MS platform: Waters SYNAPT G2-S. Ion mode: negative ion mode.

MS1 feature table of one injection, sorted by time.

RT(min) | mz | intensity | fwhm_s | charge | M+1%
1.20 | 197.045 | 5.3e2 | 6 | - | -
1.20 | 232.082 | 5.0e2 | 6 | - | -
1.20 | 343.064 | 4.9e2 | 13 | - | -
1.20 | 562.071 | 4.6e2 | 3 | - | -
1.20 | 262.039 | 4.5e2 | 8 | - | -
1.20 | 335.045 | 4.4e2 | 5 | - | -
1.20 | 608.186 | 3.6e2 | 6 | - | -
1.20 | 503.055 | 3.1e2 | 6 | - | -
1.20 | 186.041 | 2.8e2 | 14 | - | -
1.20 | 341.050 | 2.5e2 | 6 | - | -
1.22 | 205.035 | 3.6e3 | 5 | - | -
1.22 | 200.056 | 2.4e3 | 4 | - | -
1.22 | 218.067 | 1.7e3 | 4 | - | -
1.22 | 162.023 | 1.7e3 | 8 | - | -
1.22 | 156.067 | 6.6e2 | 5 | - | -
1.22 | 195.051 | 5.4e2 | 5 | - | -
1.22 | 227.103 | 5.0e2 | 4 | - | -
1.22 | 486.185 | 3.9e2 | 4 | - | -
1.22 | 204.033 | 3.2e2 | 4 | - | -
1.22 | 220.065 | 3.1e2 | 5 | - | -
1.24 | 319.067 | 2.1e3 | 4 | - | -
1.24 | 170.045 | 1.3e3 | 4 | - | -
1.24 | 622.192 | 1.2e3 | 4 | - | -
1.24 | 308.082 | 1.2e3 | 8 | - | -
1.24 | 403.100 | 1.2e3 | 3 | - | -
1.24 | 295.130 | 1.0e3 | 4 | - | -
1.24 | 329.052 | 9.8e2 | 5 | - | -
1.24 | 188.057 | 7.6e2 | 5 | - | -
1.24 | 211.025 | 6.2e2 | 4 | - | -
1.24 | 126.056 | 4.9e2 | 4 | - | -
1.24 | 246.007 | 4.7e2 | 5 | - | -
1.24 | 121.029 | 4.3e2 | 12 | - | -
1.25 | 440.085 | 3.4e3 | 6 | 1 | 19
1.25 | 184.062 | 2.9e3 | 4 | - | -
1.25 | 289.057 | 2.3e3 | 4 | - | -
1.25 | 172.062 | 1.2e3 | 4 | - | -
1.25 | 204.088 | 9.4e2 | 6 | - | -
1.25 | 499.069 | 4.3e2 | 6 | - | -
1.27 | 475.995 | 3.3e3 | 5 | - | -
1.27 | 399.945 | 2.7e3 | 4 | - | -
